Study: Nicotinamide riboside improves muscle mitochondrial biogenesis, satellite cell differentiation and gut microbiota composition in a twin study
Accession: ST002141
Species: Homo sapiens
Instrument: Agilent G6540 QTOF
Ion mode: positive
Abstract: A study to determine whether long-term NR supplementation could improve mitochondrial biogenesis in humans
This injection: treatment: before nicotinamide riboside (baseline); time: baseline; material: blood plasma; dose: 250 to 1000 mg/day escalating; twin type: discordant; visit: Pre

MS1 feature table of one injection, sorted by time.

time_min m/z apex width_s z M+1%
9.48 380.337 5.1e2 6 - -
9.49 109.076 1.2e3 16 - -
9.49 136.930 4.7e2 6 - -
9.49 439.382 4.4e2 19 - -
9.49 266.223 3.7e2 9 - -
9.50 600.467 5.2e2 7 - -
9.50 251.185 4.9e2 10 - -
9.51 424.365 5.1e2 7 - -
9.52 152.117 1.0e3 6 - -
9.52 237.232 7.3e2 8 - -
9.52 496.419 5.6e2 33 - -
9.52 199.130 5.1e2 5 - -
9.53 244.192 8.1e2 10 - -
9.53 84.959 5.0e2 5 - -
9.53 203.063 4.2e2 4 - -
9.54 123.055 5.0e2 6 - -
9.54 193.930 5.0e2 37 - -
9.55 139.123 8.0e2 14 - -
9.55 226.159 6.2e2 21 - -
9.55 384.401 5.9e2 25 - -
9.55 419.318 3.7e2 8 - -
9.56 214.252 6.0e2 12 - -
9.57 239.082 6.8e2 11 - -
9.58 137.071 4.2e2 20 - -
9.59 325.201 4.1e2 18 - -
9.60 322.285 4.4e2 16 - -
9.61 226.177 5.3e2 16 - -
9.61 181.170 3.9e2 7 - -
9.62 243.288 4.6e2 5 - -
9.63 193.972 3.7e2 4 - -
9.64 235.093 4.2e2 7 - -
9.65 203.063 4.6e2 6 - -
9.65 208.169 3.9e2 12 - -
9.66 195.185 4.5e2 6 - -
9.66 483.410 4.4e2 9 - -
9.66 150.112 4.1e2 17 - -
9.68 336.326 8.3e2 4 - -
9.68 512.414 5.4e2 21 - -
9.68 366.371 4.7e2 10 - -
9.68 157.170 4.4e2 9 - -
9.68 243.134 4.2e2 6 - -
9.68 364.340 4.0e2 7 - -
9.70 291.904 5.3e2 11 - -
9.71 340.350 5.5e2 30 - -
9.71 165.111 5.1e2 18 - -
9.71 114.091 3.9e2 6 - -
9.71 428.335 3.8e2 13 - -
9.72 222.112 1.0e3 40 - -
9.73 172.956 7.1e2 19 - -
9.73 227.174 6.8e2 10 - -
9.74 177.956 7.0e2 5 - -
9.74 212.145 6.7e2 7 - -
9.74 393.291 6.0e2 13 - -
9.74 137.069 5.9e2 7 - -
9.74 380.335 4.7e2 12 - -
9.75 565.565 4.3e2 12 - -
9.77 145.985 6.6e2 24 - -
9.77 272.233 4.2e2 3 - -
9.77 113.130 3.7e2 5 - -
9.78 239.080 4.5e2 4 - -
9.78 277.199 4.4e2 7 - -
9.79 350.326 6.0e2 31 - -
9.79 422.329 5.5e2 7 - -
9.80 143.117 5.6e2 12 - -
9.80 284.293 4.4e2 9 - -
9.82 147.055 5.5e2 10 - -
9.83 178.119 4.4e2 5 - -
9.83 137.073 3.7e2 9 - -
9.85 235.000 7.4e2 4 - -
9.85 199.145 4.6e2 4 - -
9.85 658.504 4.1e2 10 - -
9.86 123.085 9.5e2 3 - -
9.86 468.390 5.6e2 6 - -
9.86 139.049 5.1e2 15 - -
9.86 203.063 4.9e2 16 - -
9.87 408.367 5.2e2 13 - -
9.87 600.471 4.2e2 9 - -
9.87 419.316 4.1e2 12 - -
9.88 157.170 5.5e2 8 - -
9.88 223.114 3.7e2 7 - -
9.90 208.134 7.2e2 15 - -
9.90 322.284 5.2e2 9 - -
9.91 152.118 1.3e3 10 - -
9.91 428.337 6.6e2 8 - -
9.91 235.093 4.2e2 9 - -
9.92 112.039 5.9e2 9 - -
9.93 148.111 3.9e2 4 - -
9.94 196.153 4.4e2 7 - -
9.94 114.065 4.2e2 10 - -
9.95 419.315 4.6e2 3 - -
9.96 437.345 1.0e3 48 - -
9.96 526.434 6.0e2 14 - -
9.97 137.070 5.8e2 15 - -
9.97 226.160 5.5e2 15 - -
9.97 340.352 5.2e2 4 - -
9.98 676.681 5.0e2 5 - -
9.98 284.294 4.6e2 10 - -
9.98 358.367 4.4e2 4 - -
9.99 199.133 6.8e2 4 - -
9.99 275.932 4.6e2 8 - -
